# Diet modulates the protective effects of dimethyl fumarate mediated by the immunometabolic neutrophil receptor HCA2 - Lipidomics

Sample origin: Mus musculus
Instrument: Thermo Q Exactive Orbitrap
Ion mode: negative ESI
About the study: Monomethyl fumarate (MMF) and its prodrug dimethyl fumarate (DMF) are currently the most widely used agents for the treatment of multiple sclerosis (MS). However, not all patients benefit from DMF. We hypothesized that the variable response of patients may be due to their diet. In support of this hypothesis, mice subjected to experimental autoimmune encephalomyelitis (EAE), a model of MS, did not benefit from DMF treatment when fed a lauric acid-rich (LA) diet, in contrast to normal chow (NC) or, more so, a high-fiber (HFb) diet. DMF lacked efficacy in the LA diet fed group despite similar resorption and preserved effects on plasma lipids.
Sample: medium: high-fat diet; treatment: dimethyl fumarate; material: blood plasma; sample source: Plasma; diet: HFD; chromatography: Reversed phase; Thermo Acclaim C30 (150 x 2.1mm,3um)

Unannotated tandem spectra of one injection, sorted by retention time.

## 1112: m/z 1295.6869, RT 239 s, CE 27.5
91.973 97
91.979 57
112.987 100
126.117 32
484.707 30
683.159 38
837.924 37
943.051 29
1177.964 30

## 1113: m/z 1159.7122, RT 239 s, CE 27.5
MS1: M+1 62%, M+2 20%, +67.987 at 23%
91.973 10
91.979 4
112.987 100
283.264 15
508.339 15

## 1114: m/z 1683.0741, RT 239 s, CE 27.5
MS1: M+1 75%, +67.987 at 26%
131.901 7
133.032 7
207.258 8
208.126 8
283.240 9
283.265 58
340.811 9
347.791 10
348.439 10
357.099 10
422.914 10
508.342 100
915.653 14

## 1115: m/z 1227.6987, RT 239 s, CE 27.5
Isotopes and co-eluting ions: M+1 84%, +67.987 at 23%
91.976 55
112.987 100
207.830 6
283.264 8
302.803 5
496.905 6
539.142 6
574.622 6
622.976 6
708.858 7

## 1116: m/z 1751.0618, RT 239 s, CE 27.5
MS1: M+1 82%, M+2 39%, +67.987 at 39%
121.313 48
146.108 44
166.705 45
194.445 52
238.302 60
283.264 91
349.536 69
369.486 74
487.036 71
508.343 100

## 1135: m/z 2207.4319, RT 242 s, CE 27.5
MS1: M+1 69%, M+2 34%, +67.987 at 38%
193.823 4
283.264 59
284.267 7
508.341 100
509.343 13
609.724 6
613.483 7
1145.373 8
1494.263 7
1494.747 9
2041.828 8

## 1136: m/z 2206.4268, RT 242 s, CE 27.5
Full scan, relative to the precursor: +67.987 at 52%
196.150 11
242.066 10
283.014 10
283.264 66
316.085 12
316.327 11
451.660 12
508.340 100
559.430 13
884.414 14
1017.409 13
1021.953 13
1320.933 17
1887.643 18

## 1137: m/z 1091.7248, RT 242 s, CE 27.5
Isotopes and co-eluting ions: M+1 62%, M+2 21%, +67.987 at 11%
91.974 4
224.070 8
242.080 3
283.264 92
508.341 100

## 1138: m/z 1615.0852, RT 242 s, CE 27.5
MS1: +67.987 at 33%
224.070 5
283.264 66
508.341 100

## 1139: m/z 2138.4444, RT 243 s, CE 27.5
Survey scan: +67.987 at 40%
224.070 5
283.264 57
284.267 6
508.341 100
509.345 14

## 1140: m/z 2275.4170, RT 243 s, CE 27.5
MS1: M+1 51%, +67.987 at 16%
244.105 25
283.264 46
295.485 21
495.563 21
508.344 100
755.948 26
1111.043 28
1295.917 28
1496.609 32

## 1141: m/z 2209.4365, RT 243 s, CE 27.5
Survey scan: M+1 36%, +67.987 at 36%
162.186 8
168.723 10
249.655 11
283.264 60
284.268 15
382.140 13
489.395 11
504.149 13
508.342 100
509.345 52
763.326 14
936.578 14

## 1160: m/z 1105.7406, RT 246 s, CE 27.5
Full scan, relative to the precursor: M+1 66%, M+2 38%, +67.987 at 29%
91.975 46
283.264 84
423.344 27
455.868 25
477.216 29
508.341 100

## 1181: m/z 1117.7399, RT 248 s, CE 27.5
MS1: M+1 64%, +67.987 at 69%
91.976 100
243.301 16
282.764 20
283.264 25
309.279 37
508.340 34
515.791 21
534.354 51
682.769 19
725.501 21
854.775 21
1036.203 18

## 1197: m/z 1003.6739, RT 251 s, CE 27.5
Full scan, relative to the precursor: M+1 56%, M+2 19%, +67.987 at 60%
91.977 38
174.853 11
209.831 12
246.807 11
283.265 100
340.096 10
343.994 16
480.309 40

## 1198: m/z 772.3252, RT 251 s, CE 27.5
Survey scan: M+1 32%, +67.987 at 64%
91.977 100
112.987 83
142.843 28
173.186 29
174.938 31
367.443 37
485.834 36
641.072 32
681.539 38

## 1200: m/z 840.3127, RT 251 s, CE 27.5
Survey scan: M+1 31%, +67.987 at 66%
84.964 27
90.861 22
91.973 62
112.987 100
223.142 23
601.690 28
612.074 29

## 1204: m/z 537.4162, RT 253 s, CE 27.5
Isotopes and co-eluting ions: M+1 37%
91.975 18
189.158 10
315.255 40
519.406 12
537.418 100

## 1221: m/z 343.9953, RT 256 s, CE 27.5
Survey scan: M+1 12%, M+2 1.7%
77.963 7
91.974 24
103.922 21
132.100 8
227.984 14
245.996 15
256.014 55
299.974 11
300.005 100
343.995 64

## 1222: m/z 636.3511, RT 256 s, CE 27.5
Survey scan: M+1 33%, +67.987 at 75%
68.603 30
91.975 100
112.987 52
152.561 27
343.641 32

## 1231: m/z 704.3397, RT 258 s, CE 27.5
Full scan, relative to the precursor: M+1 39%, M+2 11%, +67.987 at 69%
53.408 34
55.155 30
57.760 29
66.375 30
91.975 100
100.493 28
100.501 34
212.399 33
339.071 38
665.908 36

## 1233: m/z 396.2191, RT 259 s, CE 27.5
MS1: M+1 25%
77.875 1
84.038 1
91.975 3
99.990 1
111.915 1
119.962 1
163.047 1
172.162 1
234.967 1
247.148 1
396.218 100

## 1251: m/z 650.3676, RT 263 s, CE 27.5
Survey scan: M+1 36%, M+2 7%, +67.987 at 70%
57.915 37
68.882 28
91.975 100
165.102 28
298.937 34
339.913 38
511.892 39

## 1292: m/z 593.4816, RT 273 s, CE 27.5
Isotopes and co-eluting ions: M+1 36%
91.973 11
91.979 7
179.940 5
565.788 6
575.468 21
593.478 100

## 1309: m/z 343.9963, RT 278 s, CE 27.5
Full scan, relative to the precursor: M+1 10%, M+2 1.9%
91.977 18
104.929 10
112.126 9
158.964 13
227.984 17
245.994 12
256.014 44
280.039 10
285.908 8
300.005 100
343.998 47

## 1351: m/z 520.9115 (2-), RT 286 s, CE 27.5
73.648 81
88.402 59
91.974 77
91.979 76
131.727 83
137.379 69
174.210 79
200.825 71
349.403 83
529.203 76
556.621 78
786.731 79
858.274 96
980.516 100

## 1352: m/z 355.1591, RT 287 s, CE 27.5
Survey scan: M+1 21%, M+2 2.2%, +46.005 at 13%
91.974 4
99.927 20
100.906 2
100.935 6
115.922 16
116.930 63
117.938 3
267.054 2
311.168 4
343.158 8
355.158 100

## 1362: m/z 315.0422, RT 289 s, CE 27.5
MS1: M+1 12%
52.976 2
52.982 1
91.976 2
154.939 2
199.029 3
271.051 10
289.062 5
315.042 100

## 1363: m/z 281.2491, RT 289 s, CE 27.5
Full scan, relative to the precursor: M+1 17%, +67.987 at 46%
91.976 1
281.249 100

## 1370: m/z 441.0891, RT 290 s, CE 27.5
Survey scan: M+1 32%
91.977 5
294.753 5
393.955 5
441.088 100

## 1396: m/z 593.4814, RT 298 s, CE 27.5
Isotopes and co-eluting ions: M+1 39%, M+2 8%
65.945 4
91.972 6
91.978 8
185.194 5
225.921 5
315.254 10
575.471 15
593.481 100

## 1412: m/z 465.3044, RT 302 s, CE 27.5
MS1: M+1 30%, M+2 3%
96.961 18
465.305 100

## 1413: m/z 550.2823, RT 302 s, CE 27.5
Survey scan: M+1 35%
61.988 4
91.976 3
96.961 7
465.304 100
465.373 3
550.282 22

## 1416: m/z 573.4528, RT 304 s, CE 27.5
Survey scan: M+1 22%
91.977 16
123.857 7
555.443 17
573.451 100

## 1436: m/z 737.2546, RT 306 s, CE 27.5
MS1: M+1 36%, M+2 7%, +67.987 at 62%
91.973 9
91.979 4
112.988 4
139.985 3
465.304 100
533.296 24

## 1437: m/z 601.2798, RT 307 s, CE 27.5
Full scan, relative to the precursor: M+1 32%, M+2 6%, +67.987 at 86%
51.920 3
90.877 4
91.978 8
131.171 4
294.766 4
308.295 5
373.999 5
465.304 100
533.288 6

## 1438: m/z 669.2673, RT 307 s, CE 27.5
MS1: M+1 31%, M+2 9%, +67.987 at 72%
51.702 6
61.242 3
88.213 4
91.975 9
98.664 3
252.328 4
465.305 100
533.290 8

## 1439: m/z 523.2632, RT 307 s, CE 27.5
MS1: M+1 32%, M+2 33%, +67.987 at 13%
91.973 9
91.979 4
96.961 4
158.897 3
218.810 3
316.100 4
340.377 3
348.309 3
413.480 4
465.236 4
465.304 100
523.263 19

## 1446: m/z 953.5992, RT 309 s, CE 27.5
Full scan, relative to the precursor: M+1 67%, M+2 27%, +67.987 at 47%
84.963 16
91.976 76
125.958 13
310.375 14
370.060 17
465.304 100
953.601 35

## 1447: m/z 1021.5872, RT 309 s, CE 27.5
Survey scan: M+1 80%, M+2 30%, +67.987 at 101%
90.972 24
91.973 100
91.979 39
155.014 23
161.844 24
235.989 26
409.089 28
465.306 95
577.237 29
953.608 44

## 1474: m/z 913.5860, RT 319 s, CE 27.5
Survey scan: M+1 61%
91.977 17
175.897 10
239.791 11
257.156 21
277.180 17
305.754 10
385.437 11
497.709 11
605.383 26
913.585 100

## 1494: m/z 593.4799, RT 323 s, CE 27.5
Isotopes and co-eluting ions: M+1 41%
80.998 9
91.973 22
91.979 19
94.858 9
321.215 12
387.038 10
575.464 19
593.480 100

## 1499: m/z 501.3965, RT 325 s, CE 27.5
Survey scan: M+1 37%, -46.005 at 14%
66.038 7
91.974 14
240.888 6
457.403 14
478.145 6
483.386 18
501.394 100

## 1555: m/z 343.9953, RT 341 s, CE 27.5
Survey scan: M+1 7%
51.011 11
91.977 27
96.076 13
103.922 24
104.929 18
172.216 14
178.104 13
245.997 16
256.015 58
300.004 100
343.996 58

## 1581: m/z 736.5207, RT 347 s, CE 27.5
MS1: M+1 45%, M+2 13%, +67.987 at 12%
53.031 1
91.973 2
91.979 1
313.888 1
337.213 1
457.703 1
736.520 100

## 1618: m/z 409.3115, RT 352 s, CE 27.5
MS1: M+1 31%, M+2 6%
64.091 1
91.975 2
116.930 2
281.144 1
372.729 1
409.311 100

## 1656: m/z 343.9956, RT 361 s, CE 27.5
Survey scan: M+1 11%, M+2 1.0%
91.975 20
103.922 22
227.985 27
256.018 43
300.006 100
343.995 78

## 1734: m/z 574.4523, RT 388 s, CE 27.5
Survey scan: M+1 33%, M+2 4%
67.926 1
70.961 1
91.977 2
181.804 1
212.171 1
319.035 1
416.717 1
498.705 1
574.452 100

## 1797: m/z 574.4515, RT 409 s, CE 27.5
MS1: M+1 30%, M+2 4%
75.974 3
82.057 4
91.976 15
196.132 4
298.784 5
313.917 5
557.420 5
574.452 100

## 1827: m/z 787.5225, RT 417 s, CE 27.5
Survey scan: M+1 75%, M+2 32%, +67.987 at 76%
91.976 28
112.987 100
125.951 7
257.166 7
342.002 7
422.336 7
659.512 10
736.468 7

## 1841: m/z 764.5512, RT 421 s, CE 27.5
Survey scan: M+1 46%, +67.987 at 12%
84.954 6
86.993 4
89.005 3
91.972 7
91.977 8
279.231 9
303.233 6
764.551 100

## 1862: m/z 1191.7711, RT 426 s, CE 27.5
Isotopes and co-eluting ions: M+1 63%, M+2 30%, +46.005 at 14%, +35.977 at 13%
91.977 100
125.845 20
225.032 21
349.861 22
357.007 20
638.924 25
656.619 19
697.427 24
709.432 25
751.446 42
969.593 29

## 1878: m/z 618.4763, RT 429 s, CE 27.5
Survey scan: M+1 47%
85.986 4
91.977 14
172.117 4
274.847 5
318.107 5
364.254 11
414.824 5
601.317 5
618.477 100

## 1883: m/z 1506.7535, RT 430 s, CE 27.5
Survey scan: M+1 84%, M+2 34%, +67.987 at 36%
107.158 31
119.448 35
209.648 42
211.061 34
266.481 44
293.592 40
306.084 48
312.082 34
576.319 38
783.203 39
819.741 44
1126.227 47
1370.768 100
1494.811 41

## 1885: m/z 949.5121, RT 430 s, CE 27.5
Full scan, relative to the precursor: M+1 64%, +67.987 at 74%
91.971 7
91.978 13
112.987 100
115.147 4
140.874 3
156.026 3
180.974 9
236.772 3
305.881 3
332.671 3
487.355 4
685.535 6
822.409 4
937.504 4

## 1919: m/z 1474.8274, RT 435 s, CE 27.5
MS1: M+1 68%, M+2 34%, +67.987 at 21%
313.836 71
414.380 78
683.204 80
873.453 86
938.017 84
1181.884 96
1237.051 100
1286.374 90
1352.254 78

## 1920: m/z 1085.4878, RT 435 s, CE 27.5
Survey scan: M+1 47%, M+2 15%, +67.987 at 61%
91.974 57
111.925 12
112.987 100
180.974 13
232.735 12
248.961 28
348.347 11
432.117 11
563.177 12
957.218 13

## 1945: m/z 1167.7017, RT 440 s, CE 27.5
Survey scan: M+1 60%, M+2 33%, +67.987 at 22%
87.010 26
91.975 100
103.869 15
137.071 15
168.814 20
199.792 18
205.923 16
306.083 53
348.828 18
602.477 17
643.014 14
759.038 18

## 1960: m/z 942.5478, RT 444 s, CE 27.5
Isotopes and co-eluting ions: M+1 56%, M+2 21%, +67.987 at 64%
67.968 3
91.971 5
91.978 12
112.987 100
264.949 3
511.442 3
544.254 4
590.135 3
622.797 3
666.727 3

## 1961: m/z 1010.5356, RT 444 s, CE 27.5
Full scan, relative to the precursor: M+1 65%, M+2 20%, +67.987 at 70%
91.974 13
112.987 100
284.261 4
328.934 5
513.312 5
786.965 5

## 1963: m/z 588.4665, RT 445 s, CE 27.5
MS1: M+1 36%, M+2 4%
91.974 4
244.303 1
324.782 2
417.802 1
588.467 100

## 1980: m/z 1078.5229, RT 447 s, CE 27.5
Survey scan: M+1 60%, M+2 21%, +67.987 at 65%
91.974 31
112.987 100
146.238 6
180.975 11
204.412 5

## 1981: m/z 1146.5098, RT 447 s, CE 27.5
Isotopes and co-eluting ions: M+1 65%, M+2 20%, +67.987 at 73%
91.977 43
112.987 100
180.974 11
248.962 12
281.870 11
338.773 12
378.832 13
442.509 9
448.156 10

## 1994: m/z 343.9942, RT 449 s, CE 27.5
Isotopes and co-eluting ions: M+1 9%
75.985 28
91.975 35
256.015 50
300.005 100
343.996 58

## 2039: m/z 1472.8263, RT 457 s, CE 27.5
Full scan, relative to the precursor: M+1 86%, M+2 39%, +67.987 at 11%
116.037 18
139.139 13
153.048 15
158.047 26
306.083 100
418.006 17
472.924 16
511.528 18
705.961 22
759.316 15
1014.190 17
1165.716 29
1287.553 19
1472.833 92

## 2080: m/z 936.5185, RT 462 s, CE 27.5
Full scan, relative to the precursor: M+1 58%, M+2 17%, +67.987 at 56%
91.978 25
112.987 100
129.977 12
153.836 10
262.076 8
298.311 9
404.439 9
920.971 9

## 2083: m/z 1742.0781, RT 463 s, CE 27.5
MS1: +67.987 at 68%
209.767 65
254.341 72
278.570 57
293.517 71
403.243 65
1225.992 91
1685.503 100

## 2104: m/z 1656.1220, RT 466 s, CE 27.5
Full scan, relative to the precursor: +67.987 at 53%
158.394 3
228.246 3
259.243 4
279.233 60
279.262 4
280.238 10
303.233 100
304.237 23
457.128 3
504.313 8
790.547 22
791.546 15
895.137 5
1593.824 6

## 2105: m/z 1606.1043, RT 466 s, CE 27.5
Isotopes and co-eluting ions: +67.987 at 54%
168.044 4
218.905 4
253.218 26
279.233 100
280.237 25
303.233 60
304.237 19
663.373 6
673.527 9
740.526 18
741.520 9
790.536 10
791.543 7
989.619 6

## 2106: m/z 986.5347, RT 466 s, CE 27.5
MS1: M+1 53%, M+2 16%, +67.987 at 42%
91.971 5
91.978 20
112.987 100
116.994 3
271.064 3
364.308 3
527.794 3
976.560 4

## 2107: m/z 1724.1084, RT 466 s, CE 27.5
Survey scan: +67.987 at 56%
144.352 28
172.935 31
173.906 33
191.140 36
193.807 39
251.786 40
252.836 40
279.233 52
303.234 100
380.836 42
404.808 41
450.441 51
506.544 51
790.537 97

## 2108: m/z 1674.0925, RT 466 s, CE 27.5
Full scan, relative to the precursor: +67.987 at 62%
134.192 43
177.871 57
196.445 43
205.634 41
239.123 54
382.304 77
411.133 70
767.373 78
850.678 67
1062.062 100
1160.845 86

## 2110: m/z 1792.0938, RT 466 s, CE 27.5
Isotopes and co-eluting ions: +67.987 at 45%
126.170 44
136.073 50
141.055 44
179.589 59
215.826 62
218.026 52
252.703 62
269.179 61
292.978 69
325.993 74
378.998 71
580.264 72
1095.880 100

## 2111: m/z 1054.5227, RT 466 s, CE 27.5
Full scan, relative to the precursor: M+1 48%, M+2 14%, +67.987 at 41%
90.877 5
91.975 21
112.987 100
180.974 6
193.827 5
275.878 5
316.986 6
805.848 6

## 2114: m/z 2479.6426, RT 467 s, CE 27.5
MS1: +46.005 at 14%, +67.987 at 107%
257.750 79
389.608 81
397.098 78
1077.648 99
1132.831 100

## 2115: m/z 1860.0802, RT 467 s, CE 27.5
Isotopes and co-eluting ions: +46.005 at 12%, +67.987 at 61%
136.910 56
146.188 52
178.663 54
180.072 62
182.744 52
216.093 60
231.937 60
338.043 74
509.790 79
841.389 100
937.269 99
988.584 97
1233.172 94

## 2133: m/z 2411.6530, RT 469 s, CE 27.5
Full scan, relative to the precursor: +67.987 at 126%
218.083 46
244.614 46
279.234 100
292.632 56
303.234 59
332.350 47
398.833 56
541.212 58
1548.970 72
1777.682 73

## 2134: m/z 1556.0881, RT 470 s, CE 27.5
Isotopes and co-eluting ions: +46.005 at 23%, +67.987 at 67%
163.295 16
163.677 15
185.541 16
202.014 18
219.647 20
279.233 100
771.200 27
898.501 33
1005.430 35

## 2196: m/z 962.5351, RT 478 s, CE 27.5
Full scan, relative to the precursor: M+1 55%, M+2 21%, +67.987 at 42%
72.902 3
91.973 24
91.980 7
112.987 100
197.029 3
292.305 3
297.171 3

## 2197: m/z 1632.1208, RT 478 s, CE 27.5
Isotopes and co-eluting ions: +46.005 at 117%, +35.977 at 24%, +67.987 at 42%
130.910 6
167.478 8
187.912 8
279.233 100
280.237 21
303.233 49
304.235 10
342.261 11
357.302 10
613.983 12
671.932 10
766.541 15
767.545 22
1378.524 16

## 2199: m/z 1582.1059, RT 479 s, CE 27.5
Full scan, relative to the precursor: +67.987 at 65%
174.318 11
190.963 12
206.104 12
279.233 100
280.236 20
527.706 18
546.240 17
730.275 17
934.321 21
942.448 18

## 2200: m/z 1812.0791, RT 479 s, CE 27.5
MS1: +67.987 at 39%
136.799 48
150.320 53
275.947 75
379.677 66
443.498 78
908.648 92
1060.672 100

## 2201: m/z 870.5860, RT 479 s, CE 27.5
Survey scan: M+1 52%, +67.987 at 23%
64.983 7
89.025 100
91.977 35
145.156 9
177.080 10
279.233 25
370.364 9
602.421 11

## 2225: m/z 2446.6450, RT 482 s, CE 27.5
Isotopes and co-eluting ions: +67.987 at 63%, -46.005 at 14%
188.334 12
193.074 12
194.135 13
201.795 11
241.014 23
275.287 12
281.249 19
303.234 26
536.696 17
658.778 18
680.837 18
883.540 100
921.089 18

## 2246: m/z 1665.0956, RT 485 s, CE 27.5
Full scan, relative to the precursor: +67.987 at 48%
164.524 6
192.356 6
195.939 6
241.014 21
281.250 26
288.297 7
303.233 25
391.723 8
417.242 16
575.013 8
579.293 17
611.486 9
708.028 11
883.534 100

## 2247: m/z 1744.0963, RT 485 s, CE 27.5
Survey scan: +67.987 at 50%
146.299 54
525.610 87
569.349 96
681.905 92
687.629 89
1098.159 100
1260.260 98

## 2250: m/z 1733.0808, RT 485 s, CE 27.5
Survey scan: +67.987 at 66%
127.731 11
192.703 13
216.773 11
219.440 10
223.003 11
241.012 12
281.249 16
303.234 17
431.699 13
578.812 16
833.252 16
883.531 100
1041.277 16
1470.688 21

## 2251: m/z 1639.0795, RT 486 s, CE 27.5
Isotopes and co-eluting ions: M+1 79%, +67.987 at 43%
143.442 29
159.971 29
203.768 35
255.234 70
255.746 35
263.355 37
491.226 47
544.947 46
606.408 53
761.583 56
788.200 48
833.517 56
857.516 100
883.530 74

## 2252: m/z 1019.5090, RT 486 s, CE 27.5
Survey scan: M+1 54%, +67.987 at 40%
91.974 84
91.979 37
201.871 25
241.013 48
281.249 40
303.234 37
314.205 21
815.945 23
883.533 100
955.536 24

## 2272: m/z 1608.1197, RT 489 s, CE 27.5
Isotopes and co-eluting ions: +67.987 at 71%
132.395 4
199.931 5
203.132 5
279.233 100
766.538 21

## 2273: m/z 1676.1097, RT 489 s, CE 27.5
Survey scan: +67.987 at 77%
147.913 54
206.949 57
279.231 84
349.843 66
720.206 100
